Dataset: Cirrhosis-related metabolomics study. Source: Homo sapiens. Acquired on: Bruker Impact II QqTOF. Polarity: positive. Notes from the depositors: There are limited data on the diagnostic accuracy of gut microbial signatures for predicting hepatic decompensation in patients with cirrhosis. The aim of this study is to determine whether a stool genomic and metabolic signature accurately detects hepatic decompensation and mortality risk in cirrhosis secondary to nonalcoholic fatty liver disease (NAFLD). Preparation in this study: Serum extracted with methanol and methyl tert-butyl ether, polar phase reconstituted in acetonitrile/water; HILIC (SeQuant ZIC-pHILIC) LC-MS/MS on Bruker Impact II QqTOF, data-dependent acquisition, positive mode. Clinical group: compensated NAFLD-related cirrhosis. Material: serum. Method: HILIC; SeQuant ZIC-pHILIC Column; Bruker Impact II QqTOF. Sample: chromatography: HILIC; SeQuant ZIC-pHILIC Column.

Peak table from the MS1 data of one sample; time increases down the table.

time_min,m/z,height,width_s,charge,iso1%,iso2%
7.72,536.188,1.2e3,18,-,-,-
7.72,136.062,1.1e3,30,-,-,-
7.72,732.554,6.1e2,48,-,-,-
7.76,731.608,1.1e3,47,-,-,-
7.76,788.619,6.1e2,34,-,-,-
7.76,806.568,6.0e2,63,-,-,-
7.76,780.551,5.9e2,33,-,-,-
7.76,762.590,4.9e2,11,-,-,-
7.80,132.103,1.7e3,22,-,-,-
7.80,522.156,6.6e2,22,-,-,-
7.80,311.200,6.3e2,44,-,-,-
7.84,413.142,1.4e3,14,-,-,-
7.84,328.139,9.8e2,24,-,-,-
7.87,114.055,1.2e3,9,-,-,-
7.89,172.097,9.1e2,14,-,-,-
7.89,79.075,3.9e2,6,-,-,-
7.89,416.188,6.4e2,11,-,-,-
7.94,123.066,2.0e3,9,-,-,-
7.94,159.077,1.9e3,16,-,-,-
7.94,131.118,7.5e2,50,-,-,-
7.94,147.077,5.3e2,31,-,-,-
7.94,240.089,5.2e2,12,-,-,-
7.94,732.611,4.6e2,12,-,-,-
7.94,282.100,1.5e3,60,-,-,-
7.94,105.055,1.2e3,7,-,-,-
7.94,760.401,7.8e2,9,-,-,-
7.94,287.195,6.4e2,8,-,-,-
7.99,258.119,6.2e2,9,-,-,-
8.03,187.072,1.1e3,17,-,-,-
8.07,468.202,8.6e2,26,-,-,-
8.07,98.097,6.5e2,5,-,-,-
8.08,140.069,1.5e3,15,-,-,-
8.08,106.050,6.1e2,18,-,-,-
8.13,176.140,2.0e3,15,-,-,-
8.13,118.073,1.9e3,17,-,-,-
8.13,168.069,5.6e2,48,-,-,-
8.18,204.087,2.4e3,17,-,-,-
8.18,132.103,1.9e3,12,-,-,-
8.18,165.076,1.3e3,12,-,-,-
8.18,720.369,1.3e3,15,1,52,-
8.18,129.055,9.5e2,12,-,-,-
8.18,224.114,9.3e2,12,-,-,-
8.18,222.097,8.0e2,12,-,-,-
8.28,619.313,1.8e3,20,-,-,-
8.28,155.046,1.5e3,11,-,-,-
8.32,102.055,1.1e3,13,-,-,-
8.32,160.098,9.3e2,13,-,-,-
8.35,217.119,1.6e3,8,-,-,-
8.35,72.081,1.1e3,10,-,-,-
8.40,294.153,5.0e2,19,-,-,-
8.44,197.129,5.0e2,17,-,-,-
8.45,103.050,8.7e2,9,-,-,-
8.45,620.293,6.5e2,26,-,-,-
8.48,132.066,7.9e2,12,-,-,-
8.48,116.071,4.7e2,9,-,-,-
8.50,311.201,5.7e2,7,-,-,-
8.51,158.118,5.9e2,16,-,-,-
8.52,680.478,5.8e2,10,-,-,-
8.55,295.127,1.7e3,11,-,-,-
8.55,86.097,3.5e2,7,-,-,-
8.58,105.030,9.0e2,22,-,-,-
8.58,160.097,7.9e2,6,-,-,-
8.59,144.983,4.9e2,16,-,-,-
8.66,647.283,6.0e2,9,-,-,-
8.67,153.077,1.7e3,12,-,-,-
8.67,811.603,5.6e2,14,-,-,-
8.67,131.119,5.1e2,28,-,-,-
8.67,788.607,4.7e2,23,-,-,-
8.67,102.091,4.1e2,10,-,-,-
8.67,117.055,4.1e2,9,-,-,-
8.71,88.039,1.4e3,15,-,-,-
8.76,134.028,1.3e3,15,-,-,-
8.76,160.134,7.8e2,22,-,-,-
8.76,634.143,7.5e2,22,-,-,-
8.76,523.362,4.8e2,28,-,-,-
8.76,155.975,4.7e2,46,-,-,-
8.81,110.071,1.7e3,15,-,-,-
8.81,69.045,1.3e3,12,-,-,-
8.86,168.070,2.4e3,39,-,-,-
8.86,619.289,1.8e3,20,1,44,-
8.91,175.071,2.4e3,15,-,-,-
8.91,158.045,1.0e3,17,-,-,-
8.91,228.196,8.2e2,47,-,-,-
8.96,107.049,1.6e3,15,-,-,-
8.96,146.118,9.0e2,12,-,-,-
8.96,148.077,7.9e2,15,-,-,-
8.96,423.183,6.1e2,18,-,-,-
9.10,767.308,9.4e2,15,-,-,-
9.20,782.829,1.2e3,27,-,-,-
9.20,221.092,1.1e3,18,-,-,-
9.25,181.072,1.4e3,24,-,-,-
9.25,825.394,1.2e3,15,-,-,-
9.25,523.359,7.0e2,15,-,-,-
9.25,775.823,7.0e2,15,-,-,-
9.25,222.097,6.5e2,33,-,-,-
9.30,132.067,2.1e3,18,-,-,-
9.30,84.081,1.9e3,9,-,-,-
9.30,812.615,1.7e3,27,-,-,-
9.30,729.590,1.6e3,24,1,67,-
9.30,756.553,1.3e3,21,-,-,-
